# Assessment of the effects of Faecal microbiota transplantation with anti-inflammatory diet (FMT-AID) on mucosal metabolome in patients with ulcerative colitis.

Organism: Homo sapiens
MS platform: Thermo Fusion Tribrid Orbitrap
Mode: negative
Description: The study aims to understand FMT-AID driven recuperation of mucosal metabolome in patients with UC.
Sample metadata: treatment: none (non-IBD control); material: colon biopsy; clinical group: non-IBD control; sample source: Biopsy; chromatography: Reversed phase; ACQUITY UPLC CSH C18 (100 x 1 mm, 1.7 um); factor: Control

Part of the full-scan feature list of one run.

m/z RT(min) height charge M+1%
112.985 0.08 1.0e6 - -
112.986 0.14 9.7e5 - -
96.960 0.14 5.7e5 - -
116.928 0.23 1.5e6 - -
173.926 0.26 1.5e5 1 4
89.024 0.29 1.5e6 - -
105.019 0.35 1.8e5 1 4
116.928 0.41 1.8e6 - -
117.928 0.41 2.0e5 - -
115.921 0.44 2.6e5 - -
100.933 0.44 2.4e5 - -
144.923 0.44 2.1e5 - -
91.003 0.47 4.8e6 - -
225.897 0.47 1.2e5 - -
158.978 0.50 4.3e6 1 3
272.959 0.50 1.8e6 - -
288.937 0.50 8.5e5 - -
159.979 0.50 5.6e5 1 12
130.983 0.50 4.6e5 1 13
356.924 0.50 1.5e5 - -
304.914 0.50 1.2e5 - -
91.004 0.52 4.3e6 - -
226.966 0.52 2.0e6 1 3
89.024 0.52 1.3e6 - -
128.959 0.52 6.0e5 - -
294.954 0.52 6.0e5 - -
242.944 0.52 4.4e5 - -
227.967 0.52 2.2e5 - -
132.923 0.52 1.6e5 - -
378.915 0.55 5.0e5 - -
394.889 0.55 4.1e5 - -
142.996 0.55 1.9e5 - -
326.901 0.55 1.5e5 - -
112.985 0.58 1.2e7 1 2
264.935 0.58 2.7e6 - -
280.908 0.58 2.2e6 - -
348.896 0.58 1.7e6 - -
248.961 0.58 1.6e6 - -
364.870 0.58 1.2e6 - -
332.922 0.58 1.2e6 - -
180.973 0.58 1.2e6 - -
432.857 0.58 9.6e5 - -
196.947 0.58 9.1e5 - -
416.883 0.58 8.7e5 - -
296.882 0.58 8.1e5 - -
500.845 0.58 7.8e5 - -
516.819 0.58 6.2e5 - -
484.871 0.58 5.4e5 - -
400.909 0.58 4.4e5 - -
316.948 0.58 4.2e5 - -
282.907 0.58 3.0e5 - -
366.868 0.58 2.7e5 - -
350.894 0.58 2.4e5 - -
266.933 0.58 2.0e5 - -
298.881 0.58 1.6e5 - -
128.959 0.61 7.0e6 1 2
212.921 0.61 3.9e5 - -
225.062 0.64 2.3e7 1 8
140.012 0.64 4.8e6 1 2
228.064 0.64 3.6e6 1 7
154.062 0.64 1.2e6 - -
131.046 0.64 8.9e5 - -
173.104 0.64 7.8e5 - -
164.957 0.64 1.2e5 - -
124.007 0.67 1.5e7 1 2
302.101 0.67 3.8e6 1 10
214.049 0.67 3.2e6 1 5
179.056 0.67 2.3e6 1 6
118.051 0.67 2.2e6 - -
168.043 0.67 1.1e6 - -
381.110 0.67 7.7e5 - -
249.021 0.67 7.2e5 - -
397.115 0.67 5.2e5 - -
133.033 0.67 4.9e5 - -
307.073 0.67 4.6e5 - -
320.075 0.67 4.3e5 - -
323.078 0.67 3.8e5 - -
304.071 0.67 3.6e5 - -
281.031 0.67 2.3e5 - -
161.045 0.67 2.1e5 - -
74.025 0.67 1.9e5 - -
115.004 0.67 1.6e5 - -
79.957 0.67 1.6e5 - -
146.046 0.70 6.9e7 1 5
96.969 0.70 5.1e6 - -
128.035 0.70 4.0e6 - -
105.017 0.70 3.5e6 1 4
292.071 0.70 2.2e6 1 5
102.056 0.70 2.0e6 - -
205.052 0.70 1.8e6 - -
174.024 0.70 1.8e6 - -
104.021 0.70 1.6e6 - -
367.105 0.70 1.3e6 - -
254.987 0.70 1.3e6 - -
253.991 0.70 1.2e6 - -
166.973 0.70 1.1e6 - -
380.084 0.70 9.9e5 - -
403.149 0.70 9.6e5 - -
173.028 0.70 6.5e5 - -
202.079 0.70 6.5e5 1 22
242.080 0.70 6.0e5 - -
165.976 0.70 5.8e5 - -
252.994 0.70 4.5e5 - -
175.026 0.70 4.4e5 - -
318.066 0.70 3.9e5 - -
319.062 0.70 3.5e5 - -
248.062 0.70 3.1e5 - -
362.073 0.70 2.8e5 - -
329.112 0.70 2.5e5 - -
287.065 0.70 2.2e5 - -
289.116 0.70 2.1e5 - -
189.019 0.70 1.9e5 - -
338.077 0.70 1.5e5 - -
113.024 0.70 1.5e5 - -
188.023 0.70 1.5e5 - -
317.069 0.70 1.5e5 - -
407.077 0.70 1.4e5 - -
119.035 0.70 1.4e5 - -
361.077 0.70 1.2e5 - -
215.033 0.73 8.9e6 1 6
140.976 0.73 1.6e6 - -
140.994 0.73 1.6e6 1 15
244.023 0.73 1.5e6 - -
285.019 0.73 1.2e6 - -
354.073 0.73 9.3e5 1 10
277.033 0.73 7.9e5 1 12
139.997 0.73 7.7e5 - -
237.989 0.73 7.4e5 - -
221.984 0.73 6.9e5 - -
280.036 0.73 6.3e5 - -
224.998 0.73 5.6e5 - -
160.935 0.73 5.6e5 - -
241.029 0.73 5.4e5 - -
217.016 0.73 5.3e5 - -
204.055 0.73 5.0e5 - -
195.051 0.73 4.8e5 - -
139.980 0.73 3.8e5 - -
259.040 0.73 3.2e5 - -
284.023 0.73 3.0e5 - -
124.982 0.73 2.7e5 - -
122.966 0.73 2.3e5 - -
193.035 0.73 2.2e5 - -
323.041 0.73 2.2e5 - -
312.026 0.73 2.0e5 - -
243.026 0.73 1.9e5 - -
101.024 0.73 1.9e5 - -
384.037 0.73 1.7e5 - -
146.065 0.73 1.5e5 - -
240.033 0.73 1.5e5 - -
159.939 0.73 1.3e5 - -
96.987 0.73 1.3e5 - -
191.020 0.76 3.1e6 1 6
147.030 0.76 2.6e6 1 6
129.019 0.76 1.7e6 1 5
135.030 0.76 7.0e5 - -
387.114 0.76 6.5e5 1 15
165.040 0.76 5.7e5 - -
256.060 0.76 5.6e5 - -
145.031 0.76 5.1e5 - -
185.022 0.76 4.5e5 - -
155.012 0.76 4.2e5 - -
445.053 0.76 3.4e5 - -
245.043 0.76 2.4e5 - -
341.109 0.76 2.3e5 - -
397.080 0.76 2.1e5 - -
111.009 0.76 2.1e5 - -
258.057 0.76 1.7e5 - -
324.016 0.76 1.6e5 - -
309.064 0.76 1.5e5 - -
423.092 0.76 1.5e5 - -
187.019 0.76 1.5e5 - -
447.072 0.76 1.3e5 - -
96.969 0.79 8.7e6 - -
377.086 0.79 3.0e6 1 12
439.086 0.79 1.7e6 1 12
130.062 0.79 8.8e5 - -
267.072 0.79 6.5e5 1 10
88.040 0.79 5.3e5 - -
541.118 0.79 2.0e5 - -
304.964 0.79 2.0e5 - -
333.059 0.79 1.8e5 - -
163.025 0.79 1.4e5 - -
85.029 0.79 1.3e5 - -
197.808 0.82 1.1e7 1 2
195.811 0.82 9.2e6 - -
80.975 0.82 2.6e6 - -
201.802 0.82 1.2e6 - -
160.842 0.82 8.2e5 - -
162.839 0.82 7.7e5 - -
142.975 0.82 7.4e5 - -
273.038 0.82 5.5e5 - -
193.816 0.82 5.1e5 - -
164.836 0.82 2.4e5 - -
537.063 0.82 2.4e5 1 15
201.035 0.82 1.8e5 - -
209.067 0.82 1.2e5 - -
96.969 0.85 1.0e7 - -
259.023 0.85 6.8e6 1 7
171.043 0.85 3.3e6 1 6
308.099 0.85 2.4e6 1 12
209.030 0.85 1.6e6 1 6
601.139 0.85 1.1e6 1 19
539.139 0.85 1.0e6 1 19
181.072 0.85 4.8e5 - -
132.012 0.85 3.4e5 - -
699.117 0.85 3.3e5 1 20
105.019 0.85 2.4e5 - -
241.012 0.85 2.4e5 - -
344.076 0.85 2.2e5 - -
549.168 0.85 2.1e5 - -
419.068 0.85 2.0e5 - -
401.058 0.85 2.0e5 1 13
703.171 0.85 1.6e5 - -
259.808 0.85 1.3e5 - -
763.193 0.85 1.2e5 1 27
451.050 0.85 1.2e5 - -
257.811 0.85 1.2e5 - -
194.947 0.88 5.9e6 - -
357.000 0.88 2.7e6 1 6
132.946 0.88 1.9e6 - -
292.924 0.88 1.7e6 - -
307.007 0.88 9.8e5 1 7
288.997 0.88 9.3e5 1 7
406.076 0.88 8.7e5 - -
391.028 0.88 5.5e5 1 12
409.039 0.88 4.7e5 1 12
289.033 0.88 3.9e5 - -
508.108 0.88 2.5e5 1 16
427.054 0.88 2.3e5 1 19
568.129 0.88 1.6e5 1 22
469.060 0.88 1.5e5 - -
387.010 0.88 1.5e5 - -
291.013 0.88 1.5e5 - -
273.002 0.88 1.4e5 - -
504.053 0.88 1.4e5 - -
341.005 0.88 1.2e5 - -
176.936 0.91 2.3e6 - -
78.959 0.91 1.3e6 - -
178.952 0.91 7.0e5 - -
134.943 0.91 6.7e5 - -
394.955 0.91 6.6e5 1 5
196.895 0.91 5.0e5 - -
454.977 0.91 4.2e5 1 6
266.968 0.91 2.7e5 - -
135.895 0.91 2.3e5 - -
100.933 0.91 1.9e5 - -
276.929 0.91 1.9e5 - -
115.921 0.91 1.8e5 - -
180.900 0.91 1.8e5 - -
160.941 0.91 1.7e5 - -
288.988 0.91 1.6e5 - -
298.927 0.91 1.6e5 1 10
390.901 0.91 1.2e5 - -
296.978 0.93 3.7e6 1 4
134.895 0.93 2.0e6 - -
459.031 0.93 8.8e5 1 11
229.012 0.93 8.0e5 1 5
136.892 0.93 6.3e5 - -
259.014 0.93 3.7e5 - -
326.989 0.93 3.5e5 1 7
168.991 0.93 3.5e5 1 4
194.938 0.93 2.8e5 - -
519.053 0.93 2.6e5 - -
280.984 0.93 2.2e5 - -
369.000 0.93 1.6e5 - -
398.026 0.93 1.5e5 - -
208.962 0.93 1.5e5 - -
199.001 0.96 7.7e6 1 5
80.975 0.96 2.9e6 - -
132.946 0.96 2.0e6 - -
399.010 0.96 9.5e5 1 8
110.985 0.96 6.1e5 - -
429.021 0.96 2.0e5 1 9
116.951 0.96 1.3e5 - -
96.969 0.99 8.4e6 - -
319.048 0.99 1.1e6 - -
275.022 0.99 8.9e5 - -
82.972 0.99 6.5e5 - -
333.023 0.99 6.1e5 1 7
230.991 0.99 5.4e5 - -
318.052 0.99 2.7e5 - -
393.044 0.99 2.6e5 1 10
275.018 0.99 2.6e5 - -
297.015 0.99 2.4e5 1 7
351.038 0.99 2.2e5 - -
274.025 0.99 2.2e5 - -
144.923 0.99 1.6e5 - -
177.040 1.02 3.8e6 1 6
115.004 1.02 6.2e5 1 4
175.025 1.02 3.8e5 - -
377.049 1.02 1.8e5 - -
228.994 1.02 1.3e5 - -
159.030 1.02 1.2e5 - -
133.014 1.05 1.1e7 1 4
420.022 1.05 6.3e5 - -
275.089 1.05 5.4e5 - -
226.997 1.05 3.8e5 - -
146.046 1.05 3.3e5 - -
522.053 1.05 1.3e5 - -
89.024 1.08 1.1e7 - -
322.045 1.08 2.0e6 - -
306.077 1.08 9.8e5 - -
171.008 1.08 8.7e5 - -
111.020 1.08 7.6e5 - -
173.005 1.08 2.9e5 - -
136.034 1.08 2.7e5 - -
183.016 1.08 2.1e5 - -
133.050 1.08 1.6e5 - -
399.046 1.11 1.3e5 - -
91.004 1.14 2.9e6 - -
131.035 1.14 1.1e6 1 5
300.049 1.14 4.2e5 1 9
197.022 1.17 3.4e5 1 5
153.869 1.17 1.7e5 - -
243.813 1.17 1.5e5 - -
241.816 1.17 1.4e5 - -
91.004 1.20 2.8e6 - -
256.960 1.20 1.2e5 - -
96.970 1.23 4.1e6 - -
199.038 1.23 1.3e6 1 6
89.024 1.26 1.1e7 1 3
151.026 1.26 2.5e6 1 5
213.889 1.26 4.5e5 1 4
115.021 1.26 3.4e5 1 4
249.003 1.26 2.4e5 1 5
161.026 1.26 1.6e5 - -
89.024 1.29 1.1e7 1 3
146.983 1.29 1.4e5 - -
89.024 1.34 9.6e6 - -
96.970 1.37 4.4e6 - -
154.928 1.37 2.7e5 - -
96.969 1.43 4.8e6 - -
216.929 1.43 1.5e5 - -
91.003 1.46 3.2e6 - -
89.024 1.49 6.5e6 - -
341.039 1.49 9.7e5 1 9
174.041 1.52 5.7e5 1 7
306.077 1.52 4.8e5 1 10
91.004 1.55 3.2e6 - -
279.039 1.55 3.0e6 1 10
333.094 1.55 4.8e5 1 11
306.058 1.55 1.5e5 1 10
89.024 1.58 6.7e6 - -
289.068 1.58 1.1e6 1 11
243.062 1.58 1.1e6 1 10
443.071 1.58 1.4e5 1 13
91.004 1.61 3.5e6 - -
135.031 1.61 2.4e6 - -
131.035 1.61 1.1e6 - -
91.004 1.70 3.5e6 - -
167.021 1.70 7.4e5 1 5
256.960 1.70 1.7e5 - -
91.004 1.73 3.5e6 - -
131.035 1.73 1.4e6 1 5
80.975 1.73 9.5e5 - -
171.008 1.79 5.9e5 1 5
135.031 1.82 4.9e6 1 5
91.004 1.82 3.4e6 - -
205.840 1.82 4.7e5 - -
92.928 1.82 2.0e5 - -
197.808 1.85 4.8e6 - -
195.811 1.85 4.0e6 - -
199.805 1.85 2.3e6 1 2
193.816 1.85 2.5e5 - -
94.925 1.85 1.2e5 - -
128.035 1.90 1.5e6 1 5
116.928 1.90 8.2e5 - -
205.840 1.93 5.3e5 1 2
288.120 1.93 1.4e5 1 11
91.004 1.96 3.9e6 - -
128.035 1.96 1.5e6 1 5
209.834 1.96 1.7e5 - -
164.927 1.96 1.5e5 - -
221.852 1.99 3.7e5 1 25
218.817 1.99 2.7e5 - -
220.814 1.99 2.5e5 - -
215.869 1.99 1.6e5 - -
225.846 1.99 1.2e5 - -
102.957 1.99 1.2e5 - -
151.026 2.02 1.9e6 - -
257.819 2.02 4.6e5 - -
255.822 2.02 4.5e5 - -
259.816 2.02 1.4e5 - -
91.004 2.05 4.2e6 - -
116.928 2.05 9.7e5 - -
117.019 2.05 9.3e5 - -
115.004 2.05 7.4e5 - -
214.988 2.08 2.3e5 1 7
199.038 2.11 5.6e5 - -
225.017 2.11 3.7e5 1 6
135.031 2.11 3.3e5 - -
91.003 2.17 4.5e6 - -
117.019 2.17 1.3e6 1 4
115.004 2.17 9.0e5 1 4
151.026 2.26 6.8e6 1 5
219.014 2.26 2.5e5 1 7
214.022 2.26 1.5e5 1 5
395.096 2.29 1.5e5 1 14
350.109 2.32 3.7e5 1 15
248.054 2.38 1.6e5 1 13
